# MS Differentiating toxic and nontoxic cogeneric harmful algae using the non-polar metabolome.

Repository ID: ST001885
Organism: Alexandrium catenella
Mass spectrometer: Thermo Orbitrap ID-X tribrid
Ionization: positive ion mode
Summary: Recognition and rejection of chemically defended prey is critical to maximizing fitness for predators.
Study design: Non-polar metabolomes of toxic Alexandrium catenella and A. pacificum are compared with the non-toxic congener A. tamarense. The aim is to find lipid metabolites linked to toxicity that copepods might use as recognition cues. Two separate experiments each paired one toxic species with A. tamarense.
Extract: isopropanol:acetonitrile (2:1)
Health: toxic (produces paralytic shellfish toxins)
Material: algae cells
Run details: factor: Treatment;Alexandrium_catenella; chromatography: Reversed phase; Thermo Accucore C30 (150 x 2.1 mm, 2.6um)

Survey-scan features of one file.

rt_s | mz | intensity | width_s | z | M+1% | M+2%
155 | 804.562 | 4.8e6 | 8 | 1 | 52 | 16
155 | 838.604 | 7.0e6 | 3 | 1 | 54 | 12
156 | 946.553 | 1.8e8 | 3 | 1 | 59 | -
156 | 951.507 | 2.4e7 | 4 | 1 | 56 | 18
156 | 409.452 | 6.4e6 | 4 | 1 | 33 | 6
156 | 766.526 | 6.2e6 | 3 | 1 | 59 | 13
158 | 681.698 | 1.9e7 | 2 | 1 | 46 | 11
158 | 428.457 | 1.1e7 | 2 | 1 | 29 | 3
158 | 731.630 | 5.3e6 | 3 | 1 | 48 | 13
158 | 442.473 | 4.9e6 | 2 | 1 | 27 | -
159 | 341.353 | 9.7e7 | 4 | 1 | 23 | 2
160 | 953.523 | 2.9e7 | 5 | 1 | 55 | 19
160 | 948.568 | 3.4e8 | 4 | 1 | 57 | 20
160 | 1879.102 | 8.9e6 | 3 | 1 | 124 | 77
161 | 778.477 | 2.0e7 | 4 | 1 | 45 | 10
161 | 788.567 | 8.3e6 | 4 | 1 | 54 | 13
162 | 840.620 | 1.1e7 | 3 | 1 | 47 | 11
162 | 830.614 | 6.1e6 | 5 | 1 | 56 | 15
162 | 748.536 | 5.3e6 | 3 | 1 | 41 | 10
162 | 583.415 | 5.2e6 | 4 | 1 | 39 | 9
163 | 832.572 | 2.6e7 | 3 | 1 | 57 | 17
163 | 391.284 | 1.1e7 | 6 | 1 | 26 | 3
163 | 792.541 | 7.0e6 | 4 | 1 | 54 | 11
164 | 371.316 | 1.3e7 | 10 | 1 | 26 | 3
165 | 747.592 | 1.0e7 | 3 | 1 | 43 | -
165 | 638.337 | 1.0e7 | 3 | 1 | 30 | 6
165 | 742.637 | 6.0e6 | 3 | 1 | 49 | 8
165 | 765.603 | 5.7e6 | 3 | 1 | 44 | 11
165 | 381.298 | 5.7e6 | 2 | - | - | -
165 | 760.647 | 5.5e6 | 3 | 1 | 44 | -
167 | 784.500 | 8.0e8 | 4 | 1 | 51 | 15
167 | 789.454 | 4.9e7 | 5 | 1 | 51 | 14
167 | 1550.966 | 4.0e7 | 3 | 1 | 100 | 51
167 | 832.593 | 1.1e7 | 6 | 1 | 58 | -
167 | 605.420 | 9.0e6 | 4 | 1 | 40 | 8
167 | 331.227 | 5.1e6 | 4 | 1 | 22 | -
167 | 974.584 | 4.4e7 | 3 | 1 | 57 | 20
168 | 852.620 | 2.6e7 | 4 | 1 | 56 | 17
168 | 816.599 | 2.3e7 | 4 | 1 | 49 | 14
168 | 812.531 | 2.0e7 | 4 | 1 | 48 | 15
168 | 754.477 | 1.3e7 | 4 | 1 | 37 | 12
168 | 1555.921 | 5.9e6 | 4 | 1 | 124 | 57
169 | 956.682 | 5.3e6 | 4 | 1 | 65 | 17
169 | 834.588 | 5.2e6 | 3 | 1 | 44 | 16
170 | 814.583 | 1.9e7 | 4 | 1 | 50 | -
171 | 818.556 | 1.4e8 | 3 | 1 | 53 | 16
171 | 700.536 | 8.9e6 | 4 | 1 | 46 | 9
172 | 976.599 | 3.1e8 | 4 | 1 | 59 | 20
173 | 786.515 | 2.0e8 | 4 | 1 | 50 | 14
173 | 592.461 | 3.2e7 | 4 | 1 | 36 | 6
173 | 718.526 | 2.8e7 | 3 | 1 | 49 | 9
173 | 1935.165 | 5.7e6 | 4 | 1 | 120 | 73
173 | 814.547 | 1.1e7 | 5 | 1 | 51 | 12
173 | 688.536 | 7.4e6 | 4 | 1 | 43 | 8
174 | 791.471 | 1.3e7 | 6 | 1 | 50 | 16
175 | 816.599 | 2.0e7 | 4 | - | - | -
175 | 860.603 | 1.7e7 | 3 | 1 | 58 | 16
175 | 981.554 | 1.1e7 | 7 | 1 | 58 | 17
176 | 820.572 | 2.1e7 | 3 | 1 | 58 | 17
176 | 854.635 | 1.8e7 | 3 | 1 | 52 | 14
176 | 780.493 | 9.3e6 | 3 | 1 | 40 | 10
177 | 369.384 | 4.9e7 | 6 | 1 | 25 | 3
178 | 456.489 | 1.3e7 | 3 | 1 | 30 | 4
178 | 737.761 | 1.0e7 | 3 | 1 | 54 | 11
178 | 470.504 | 7.2e6 | 3 | 1 | 30 | 4
178 | 716.567 | 5.8e7 | 3 | 1 | 45 | 10
178 | 760.572 | 1.0e7 | 3 | 1 | 47 | 12
180 | 817.486 | 2.8e7 | 4 | 1 | 52 | 13
180 | 770.557 | 2.3e7 | 3 | 1 | 50 | 11
181 | 812.531 | 2.9e8 | 4 | 1 | 51 | 16
181 | 840.562 | 2.1e7 | 4 | 1 | 56 | 16
181 | 1607.028 | 1.0e7 | 3 | 1 | 102 | 64
181 | 574.468 | 4.9e6 | 3 | 1 | 36 | 7
181 | 816.598 | 9.5e6 | 4 | 1 | 57 | 16
181 | 974.648 | 6.5e6 | 4 | 1 | 57 | 27
182 | 956.555 | 3.1e7 | 3 | 1 | 55 | 16
183 | 886.619 | 5.7e8 | 4 | 1 | 60 | 20
183 | 756.493 | 3.0e7 | 3 | 1 | 41 | 7
183 | 802.583 | 4.3e7 | 3 | 1 | 52 | 16
184 | 846.588 | 5.2e7 | 4 | 1 | 57 | 17
184 | 606.476 | 5.9e6 | 5 | 1 | 35 | 7
186 | 702.552 | 1.6e8 | 4 | 1 | 43 | 11
186 | 724.534 | 6.4e6 | 4 | 1 | 52 | 12
187 | 786.588 | 1.1e9 | 4 | 1 | 55 | 15
187 | 814.546 | 1.8e8 | 4 | 1 | 51 | 14
187 | 746.557 | 2.7e7 | 4 | 1 | 50 | 13
188 | 819.502 | 2.9e7 | 4 | 1 | 47 | 14
188 | 842.578 | 7.9e6 | 3 | 1 | 58 | 16
189 | 822.588 | 1.5e7 | 4 | 1 | 52 | 16
189 | 832.524 | 8.4e6 | 4 | 1 | 50 | 11
190 | 686.557 | 7.1e6 | 3 | 1 | 42 | 10
191 | 622.447 | 8.3e7 | 3 | 1 | 44 | 10
191 | 782.509 | 2.0e7 | 4 | 1 | 42 | 10
191 | 722.557 | 1.2e7 | 3 | 1 | 46 | 10
191 | 650.478 | 1.3e7 | 3 | 1 | 45 | 8
191 | 627.402 | 1.1e7 | 4 | 1 | 40 | 9
193 | 790.547 | 1.3e7 | 4 | 1 | 49 | 13
193 | 894.585 | 8.8e6 | 4 | 1 | 61 | 17
194 | 872.604 | 1.2e9 | 3 | 1 | 59 | 19
194 | 1744.200 | 1.4e7 | 3 | 1 | 113 | 66
196 | 620.492 | 9.1e6 | 3 | 1 | 37 | 6
196 | 904.599 | 6.4e6 | 4 | 1 | 54 | 17
196 | 1644.168 | 1.2e7 | 3 | 1 | 128 | 70
197 | 600.483 | 4.8e6 | 5 | 1 | 52 | -
198 | 1544.137 | 5.3e7 | 4 | 1 | 108 | 58
198 | 772.573 | 2.1e9 | 5 | 1 | 52 | 15
199 | 672.541 | 1.2e7 | 4 | 1 | 54 | 8
199 | 746.557 | 7.1e6 | 5 | 1 | 43 | 13
199 | 670.468 | 5.5e6 | 4 | 1 | 35 | 10
199 | 624.462 | 1.4e7 | 4 | 1 | 35 | 11
200 | 878.569 | 1.4e7 | 3 | 1 | 55 | 15
201 | 794.554 | 1.1e7 | 7 | 1 | 46 | 12
203 | 798.588 | 4.8e6 | 5 | - | - | -
203 | 806.541 | 1.2e7 | 4 | 1 | 53 | 13
203 | 874.619 | 4.9e6 | 4 | 1 | 68 | 19
204 | 744.599 | 5.1e7 | 4 | 1 | 47 | 12
204 | 534.473 | 8.2e6 | 4 | 1 | 29 | 5
204 | 788.604 | 7.8e6 | 4 | 1 | 53 | 14
204 | 397.415 | 1.2e8 | 4 | 1 | 29 | 3
205 | 793.823 | 5.6e7 | 4 | 1 | 54 | 14
205 | 484.520 | 3.9e7 | 4 | 1 | 32 | 5
205 | 498.536 | 2.4e7 | 4 | 1 | 32 | 5
205 | 854.584 | 5.3e6 | 4 | 1 | 48 | 19
206 | 770.614 | 5.8e6 | 4 | 1 | 51 | 12
208 | 799.619 | 6.1e6 | 4 | 1 | 56 | 14
208 | 774.587 | 1.8e7 | 4 | 1 | 54 | 16
209 | 798.588 | 5.4e6 | 4 | 1 | 58 | 14
209 | 866.578 | 4.9e6 | 4 | 1 | 52 | 17
210 | 784.524 | 1.1e8 | 4 | 1 | 44 | 11
210 | 650.478 | 2.0e7 | 4 | 1 | 43 | 10
210 | 922.677 | 8.2e6 | 5 | 1 | 61 | 20
210 | 884.555 | 3.2e7 | 5 | 1 | 53 | 15
212 | 602.499 | 7.0e7 | 4 | 1 | 38 | 7
212 | 830.614 | 3.7e7 | 4 | 1 | 54 | 16
212 | 766.547 | 6.1e6 | 4 | 1 | 46 | 16
213 | 786.588 | 2.4e7 | 3 | 1 | 52 | 15
214 | 807.574 | 5.2e6 | 4 | 1 | 49 | 17
214 | 1094.683 | 1.7e7 | 4 | 1 | 56 | 26
215 | 814.619 | 1.3e9 | 4 | 1 | 55 | 16
215 | 920.661 | 5.3e6 | 5 | 1 | 52 | -
215 | 730.583 | 1.6e8 | 5 | 1 | 45 | 11
216 | 900.560 | 1.5e7 | 4 | 1 | 58 | 17
217 | 774.588 | 2.6e7 | 4 | 1 | 55 | 14
217 | 840.635 | 8.9e6 | 4 | 1 | 56 | 17
218 | 742.547 | 5.3e6 | 4 | 1 | 48 | 12
218 | 752.567 | 3.3e7 | 4 | 1 | 43 | 12
219 | 756.598 | 1.7e7 | 4 | 1 | 48 | 11
219 | 714.588 | 8.8e6 | 4 | 1 | 46 | 10
219 | 774.549 | 6.4e6 | 4 | 1 | 44 | 14
220 | 652.494 | 7.8e6 | 4 | 1 | 50 | 10
221 | 750.588 | 1.0e7 | 5 | 1 | 49 | 12
223 | 676.494 | 3.0e7 | 4 | 1 | 47 | 12
223 | 681.449 | 8.4e6 | 5 | 1 | 48 | 10
223 | 704.525 | 8.2e6 | 4 | 1 | 52 | 12
225 | 816.634 | 7.2e6 | 3 | 1 | 64 | 17
227 | 653.510 | 6.2e6 | 5 | 1 | 48 | 10
228 | 932.631 | 1.8e7 | 4 | 1 | 56 | 16
230 | 800.604 | 2.4e9 | 6 | 1 | 53 | 15
230 | 1600.200 | 7.1e7 | 4 | 1 | 101 | 54
233 | 700.572 | 1.7e7 | 4 | 1 | 45 | 12
233 | 764.544 | 5.2e6 | 5 | 1 | 48 | 18
233 | 698.499 | 4.9e6 | 4 | 1 | 52 | -
234 | 822.585 | 9.3e6 | 9 | 1 | 51 | 19
234 | 826.619 | 3.0e7 | 4 | 1 | 56 | 16
235 | 762.528 | 1.1e7 | 4 | 1 | 40 | 9
235 | 678.509 | 9.3e6 | 4 | 1 | 48 | 11
236 | 772.630 | 5.8e6 | 4 | 1 | 45 | 13
237 | 834.573 | 2.3e7 | 4 | 1 | 50 | 14
238 | 982.646 | 5.6e6 | 4 | 1 | 65 | 18
240 | 512.551 | 3.2e7 | 4 | 1 | 35 | 5
240 | 849.886 | 2.6e7 | 3 | 1 | 60 | 16
240 | 526.567 | 2.1e7 | 4 | 1 | 34 | 3
241 | 425.447 | 8.3e7 | 5 | 1 | 30 | 4
241 | 794.578 | 5.9e6 | 4 | 1 | 49 | 15
242 | 802.619 | 1.8e7 | 4 | 1 | 55 | 15
243 | 823.604 | 5.9e6 | 4 | 1 | 49 | 13
246 | 812.555 | 2.0e7 | 5 | 1 | 45 | 11
247 | 704.525 | 2.1e7 | 4 | 1 | 48 | 13
250 | 795.573 | 1.8e7 | 4 | 1 | 49 | 13
252 | 842.650 | 5.5e7 | 4 | 1 | 56 | 16
252 | 758.614 | 1.4e7 | 4 | 1 | 48 | 12
252 | 826.619 | 6.9e6 | 5 | 1 | 53 | 16
253 | 766.583 | 5.5e6 | 4 | 1 | 51 | 13
255 | 742.619 | 7.4e6 | 4 | 1 | 51 | 13
256 | 680.525 | 1.2e7 | 4 | 1 | 46 | 11
257 | 770.578 | 5.6e6 | 4 | 1 | 49 | 13
263 | 735.496 | 1.1e7 | 6 | 1 | 56 | 15
264 | 730.541 | 6.1e7 | 5 | 1 | 54 | 14
264 | 758.572 | 1.5e7 | 4 | 1 | 59 | 16
267 | 580.494 | 1.2e7 | 6 | 1 | 38 | -
268 | 590.514 | 3.4e7 | 5 | 1 | 40 | 9
268 | 572.504 | 1.1e7 | 5 | 1 | 41 | 7
268 | 766.559 | 1.1e7 | 5 | 1 | 47 | 11
268 | 820.594 | 6.3e6 | 4 | 1 | 51 | 16
268 | 585.449 | 5.2e6 | 6 | 1 | 38 | 9
269 | 792.575 | 2.6e7 | 4 | 1 | 44 | 11
270 | 846.609 | 5.6e6 | 4 | 1 | 53 | 16
272 | 635.464 | 2.4e7 | 6 | 1 | 42 | 9
272 | 604.494 | 8.7e6 | 5 | 1 | 42 | 10
272 | 828.634 | 2.0e8 | 5 | 1 | 53 | 15
272 | 630.509 | 1.1e8 | 6 | 1 | 42 | 9
273 | 728.604 | 2.1e7 | 5 | 1 | 45 | 12
274 | 658.541 | 7.8e6 | 7 | 1 | 48 | 10
277 | 746.578 | 2.4e7 | 4 | 1 | 44 | 11
277 | 751.533 | 8.4e6 | 4 | 1 | 44 | 10
283 | 604.530 | 3.6e7 | 4 | 1 | 42 | 9
283 | 586.519 | 1.5e7 | 4 | 1 | 43 | 8
283 | 626.512 | 9.5e6 | 4 | 1 | 44 | 10
283 | 1054.653 | 6.9e6 | 7 | 1 | 80 | 26
287 | 453.478 | 4.9e7 | 5 | 1 | 32 | 5
287 | 540.583 | 2.3e7 | 4 | 1 | 36 | 6
287 | 554.598 | 1.6e7 | 4 | 1 | 41 | -
287 | 905.949 | 5.3e6 | 4 | 1 | 73 | 19
288 | 920.697 | 1.3e8 | 4 | 1 | 62 | 21
289 | 1115.924 | 6.7e6 | 3 | 1 | 85 | 30
290 | 709.515 | 2.9e7 | 8 | - | - | -
290 | 736.543 | 4.8e6 | 8 | 1 | 55 | 20
291 | 680.480 | 1.0e8 | 6 | 1 | 48 | 11
291 | 1413.005 | 4.8e7 | 6 | 1 | 96 | 49
291 | 1370.958 | 3.6e7 | 4 | 1 | 90 | 44
291 | 1427.021 | 2.9e7 | 4 | 1 | 101 | 50
291 | 1342.927 | 2.9e7 | 4 | 1 | 91 | 47
292 | 764.574 | 1.3e8 | 7 | 1 | 52 | 14
292 | 750.559 | 1.3e8 | 8 | 1 | 52 | 15
292 | 663.454 | 6.0e7 | 6 | 1 | 46 | 11
292 | 778.590 | 1.0e7 | 6 | 1 | 61 | 16
292 | 632.525 | 5.0e6 | 5 | 1 | 37 | -
292 | 1347.882 | 4.9e6 | 5 | 1 | 120 | 53
293 | 708.512 | 6.1e7 | 7 | - | - | -
293 | 685.436 | 8.0e6 | 8 | - | - | -
293 | 710.518 | 6.5e6 | 7 | - | - | -
310 | 684.203 | 7.6e6 | 4 | 1 | 57 | 36
311 | 922.713 | 2.3e7 | 4 | 1 | 63 | 21
315 | 928.663 | 7.4e6 | 4 | 1 | 58 | 17
315 | 906.682 | 3.9e8 | 4 | 1 | 63 | 20
316 | 608.525 | 4.3e7 | 5 | 1 | 42 | 8
316 | 613.480 | 8.9e6 | 5 | 1 | 39 | 11
319 | 909.537 | 7.3e7 | 5 | 1 | 67 | 22
319 | 891.528 | 1.1e7 | 4 | 1 | 69 | 18
319 | 996.642 | 8.0e6 | 6 | 1 | 69 | 21
319 | 908.530 | 5.0e6 | 4 | - | - | -
319 | 931.519 | 4.9e6 | 5 | 1 | 74 | 21
320 | 634.541 | 5.1e6 | 4 | 1 | 42 | 9
321 | 922.713 | 4.9e6 | 5 | 1 | 65 | 21
324 | 663.496 | 1.6e7 | 6 | 1 | 42 | 9
324 | 686.572 | 8.1e6 | 6 | 1 | 50 | 12
324 | 856.666 | 5.4e6 | 4 | 1 | 57 | 19
325 | 658.541 | 1.2e8 | 6 | 1 | 46 | 11
325 | 1012.637 | 5.2e6 | 4 | 1 | 67 | 29
325 | 924.525 | 5.2e6 | 4 | - | - | -
326 | 925.532 | 7.3e7 | 4 | 1 | 72 | 21
326 | 774.609 | 1.7e7 | 5 | 1 | 50 | 13
328 | 684.556 | 1.3e8 | 5 | 1 | 49 | 12
329 | 689.511 | 1.5e7 | 6 | 1 | 47 | 12
329 | 712.588 | 1.2e7 | 6 | 1 | 51 | 13
331 | 610.483 | 9.4e6 | 4 | 1 | 45 | 9
331 | 593.457 | 7.0e6 | 4 | 1 | 41 | 8
340 | 908.697 | 5.3e7 | 6 | 1 | 64 | 21
340 | 584.525 | 1.4e7 | 4 | 1 | 38 | 6
340 | 589.480 | 1.3e7 | 5 | 1 | 39 | 7
341 | 1155.971 | 1.0e7 | 4 | 1 | 77 | 32
342 | 481.509 | 2.6e7 | 7 | 1 | 35 | 6
342 | 568.614 | 9.9e6 | 8 | - | - | -
343 | 582.630 | 6.3e6 | 8 | 1 | 42 | 7
344 | 849.516 | 7.3e6 | 4 | 1 | 65 | 19
346 | 939.548 | 1.1e7 | 6 | 1 | 73 | 19
346 | 924.729 | 4.8e6 | 6 | 1 | 59 | 20
349 | 898.713 | 1.4e7 | 5 | 1 | 62 | 19
351 | 908.697 | 7.3e6 | 5 | 1 | 56 | 17
351 | 758.222 | 6.4e6 | 4 | 1 | 60 | 38
365 | 1008.786 | 7.4e6 | 6 | 1 | 71 | 26
365 | 1022.802 | 5.2e6 | 6 | 1 | 72 | 25
371 | 1055.687 | 9.3e6 | 6 | 1 | 35 | -
372 | 967.579 | 9.3e7 | 4 | 1 | 79 | 39
372 | 1068.700 | 9.9e6 | 6 | 1 | 82 | 31
372 | 966.572 | 6.7e6 | 5 | - | - | -
372 | 1054.684 | 1.2e7 | 6 | - | - | -
375 | 910.713 | 9.4e6 | 6 | 1 | 62 | 18
375 | 924.729 | 5.8e7 | 4 | 1 | 64 | 21
377 | 884.697 | 2.3e7 | 4 | 1 | 60 | 19
384 | 878.629 | 1.7e7 | 4 | 1 | 62 | 19
384 | 906.661 | 4.8e6 | 4 | 1 | 69 | 23
385 | 967.579 | 3.3e7 | 4 | 1 | 76 | 24
385 | 1054.684 | 6.1e6 | 5 | 1 | 79 | 26
389 | 612.556 | 2.5e7 | 3 | 1 | 39 | 8
389 | 617.512 | 1.1e7 | 4 | 1 | 43 | 7
389 | 509.540 | 1.1e7 | 4 | 1 | 37 | 6
389 | 1212.034 | 8.2e6 | 3 | 1 | 78 | 34
389 | 596.645 | 5.0e6 | 4 | 1 | 43 | 9
390 | 738.604 | 7.2e6 | 4 | 1 | 51 | 12
391 | 926.745 | 2.2e8 | 4 | 1 | 65 | 21
392 | 638.572 | 1.0e7 | 4 | 1 | 42 | 9
392 | 890.666 | 2.3e7 | 4 | 1 | 67 | 24
392 | 764.619 | 5.6e6 | 4 | 1 | 54 | 15
394 | 1116.771 | 7.5e6 | 3 | 1 | 70 | 30
395 | 910.713 | 2.3e8 | 4 | 1 | 62 | 20
395 | 880.645 | 2.6e7 | 3 | 1 | 65 | 18
396 | 804.614 | 8.4e6 | 3 | 1 | 56 | 16
399 | 966.739 | 1.6e7 | 4 | 1 | 62 | 25
399 | 1036.818 | 1.1e7 | 4 | 1 | 77 | 25
399 | 1050.833 | 7.6e6 | 3 | 1 | 71 | 29
399 | 992.755 | 1.6e7 | 4 | 1 | 68 | 15
399 | 1062.833 | 1.1e7 | 4 | 1 | 69 | 25
399 | 1076.849 | 7.6e6 | 4 | 1 | 77 | 26
400 | 1094.754 | 3.0e7 | 4 | 1 | 69 | 23
400 | 800.604 | 4.9e6 | 4 | 1 | 58 | 15
401 | 830.630 | 2.3e7 | 3 | 1 | 57 | 19
402 | 906.661 | 1.0e8 | 3 | 1 | 66 | 23
402 | 934.692 | 7.2e6 | 3 | 1 | 71 | 22
402 | 906.261 | 5.9e6 | 3 | 1 | 67 | 53
402 | 976.739 | 5.5e6 | 3 | 1 | 70 | 23
404 | 912.729 | 5.7e8 | 4 | 1 | 62 | 20
404 | 934.711 | 5.3e6 | 4 | 1 | 71 | 21
405 | 892.724 | 1.6e7 | 4 | 1 | 55 | 4
405 | 866.708 | 8.4e6 | 4 | 1 | 57 | 16
405 | 976.818 | 6.8e6 | 4 | 1 | 62 | 22
405 | 936.786 | 5.3e6 | 4 | 1 | 62 | 23
405 | 962.802 | 1.0e7 | 4 | 1 | 56 | 18
406 | 1094.787 | 5.2e6 | 3 | 1 | 78 | 32
407 | 882.661 | 9.9e7 | 3 | 1 | 60 | 20
407 | 952.739 | 8.9e6 | 3 | 1 | 70 | 24
408 | 932.677 | 7.8e8 | 4 | 1 | 68 | 23
408 | 1002.755 | 5.5e7 | 4 | 1 | 71 | 26
408 | 1016.770 | 3.0e7 | 4 | 1 | 72 | 29
408 | 908.677 | 2.1e7 | 4 | 1 | 66 | 18
408 | 960.707 | 1.8e7 | 4 | 1 | 72 | 24
408 | 1847.319 | 1.0e7 | 3 | 1 | 116 | 95
408 | 937.631 | 1.1e7 | 5 | 1 | 72 | 23
409 | 926.745 | 6.8e6 | 4 | 1 | 69 | 18
409 | 1144.802 | 2.6e7 | 3 | 1 | 75 | 31
410 | 1170.818 | 6.0e6 | 3 | 1 | 67 | 29
411 | 980.278 | 1.1e7 | 4 | 1 | 87 | 60
411 | 1000.760 | 9.0e6 | 7 | 1 | 75 | 21
411 | 1070.787 | 6.7e6 | 3 | 1 | 65 | 28
412 | 884.677 | 2.6e7 | 3 | 1 | 63 | 20
412 | 939.647 | 5.9e6 | 4 | 1 | 53 | 19
412 | 962.723 | 5.9e6 | 4 | 1 | 75 | 23
413 | 934.692 | 2.1e8 | 4 | 1 | 68 | 23
413 | 1004.770 | 1.4e7 | 3 | 1 | 73 | 26
413 | 1018.786 | 7.9e6 | 4 | 1 | 81 | 30
414 | 832.645 | 5.6e8 | 4 | 1 | 58 | 18
414 | 902.723 | 5.4e7 | 4 | 1 | 66 | 19
414 | 916.739 | 2.9e7 | 4 | 1 | 64 | 22
414 | 860.676 | 1.5e7 | 4 | 1 | 65 | 22
414 | 1647.256 | 9.7e6 | 3 | 1 | 112 | 75
415 | 858.661 | 2.5e7 | 3 | 1 | 54 | 6
415 | 837.600 | 1.3e7 | 4 | 1 | 68 | 18
415 | 908.734 | 5.2e6 | 4 | 1 | 61 | 20
415 | 984.765 | 5.1e6 | 7 | 1 | 67 | 23
415 | 871.573 | 5.6e6 | 4 | 1 | 59 | 16
416 | 900.729 | 5.4e6 | 7 | 1 | 70 | -
416 | 391.284 | 5.3e6 | 24 | - | - | -
417 | 910.692 | 1.6e7 | 3 | 1 | 58 | 18
418 | 884.677 | 7.0e7 | 3 | 1 | 61 | 19
418 | 926.745 | 1.1e7 | 7 | 1 | 67 | 19
418 | 960.708 | 1.5e8 | 3 | 1 | 72 | 26
418 | 1030.786 | 6.1e6 | 3 | 1 | 85 | 35
418 | 965.663 | 4.9e6 | 3 | 1 | 74 | -
418 | 1044.802 | 4.8e6 | 3 | 1 | 71 | -
419 | 920.755 | 3.1e7 | 3 | 1 | 58 | 16
419 | 990.833 | 1.9e7 | 4 | 1 | 66 | 22
419 | 1054.297 | 1.5e7 | 3 | 1 | 82 | 67
419 | 894.740 | 1.3e7 | 3 | 1 | 53 | 15
419 | 1004.849 | 1.1e7 | 4 | 1 | 69 | 24
419 | 964.817 | 7.8e6 | 3 | 1 | 63 | 24
419 | 946.771 | 4.8e6 | 3 | 1 | 59 | 8
419 | 834.661 | 1.4e8 | 3 | 1 | 56 | 17
419 | 904.739 | 1.2e7 | 4 | 1 | 64 | 20
419 | 918.755 | 6.9e6 | 4 | 1 | 73 | -
420 | 839.616 | 6.7e6 | 4 | 1 | 55 | 19
421 | 910.750 | 6.4e6 | 9 | 1 | 65 | 10
421 | 858.661 | 1.3e7 | 4 | 1 | 61 | -
422 | 936.708 | 4.4e7 | 4 | 1 | 70 | 24
422 | 912.708 | 1.2e7 | 4 | 1 | 67 | 20
423 | 954.776 | 7.3e6 | 4 | 1 | 64 | 16
423 | 986.723 | 2.5e8 | 4 | 1 | 72 | 27
423 | 962.723 | 9.7e7 | 4 | 1 | 70 | 25
423 | 1056.802 | 1.8e7 | 3 | 1 | 69 | 30
423 | 1070.817 | 9.6e6 | 4 | 1 | 77 | 55
423 | 1032.801 | 7.9e6 | 4 | 1 | 74 | 27
423 | 1014.754 | 6.3e6 | 4 | 1 | 66 | 31
423 | 991.678 | 6.2e6 | 4 | 1 | 77 | 27
424 | 1098.818 | 1.9e7 | 4 | 1 | 80 | 30
426 | 1128.316 | 1.1e7 | 4 | 1 | 107 | 88
426 | 1200.938 | 5.3e6 | 3 | 1 | 88 | 36
426 | 1506.122 | 7.6e6 | 3 | 1 | 105 | 51
427 | 1012.739 | 5.6e7 | 3 | 1 | 74 | 27
427 | 938.723 | 5.1e7 | 3 | 1 | 73 | 23
427 | 912.708 | 1.3e7 | 7 | 1 | 60 | -
427 | 880.761 | 1.0e7 | 3 | 1 | 60 | 18
428 | 988.739 | 5.9e7 | 3 | 1 | 70 | 26
428 | 836.677 | 1.7e7 | 7 | 1 | 56 | 20
428 | 854.745 | 6.8e6 | 3 | 1 | 51 | 18
430 | 860.677 | 4.6e8 | 4 | 1 | 63 | 16
430 | 1703.319 | 9.7e6 | 3 | 1 | 127 | 85
430 | 886.692 | 9.4e8 | 4 | 1 | 63 | 20
430 | 1729.334 | 3.5e7 | 3 | 1 | 123 | 83
430 | 1755.350 | 3.1e7 | 3 | 1 | 127 | 83
431 | 936.765 | 6.6e6 | 4 | 1 | 66 | -
431 | 874.692 | 5.2e6 | 4 | 1 | 76 | -
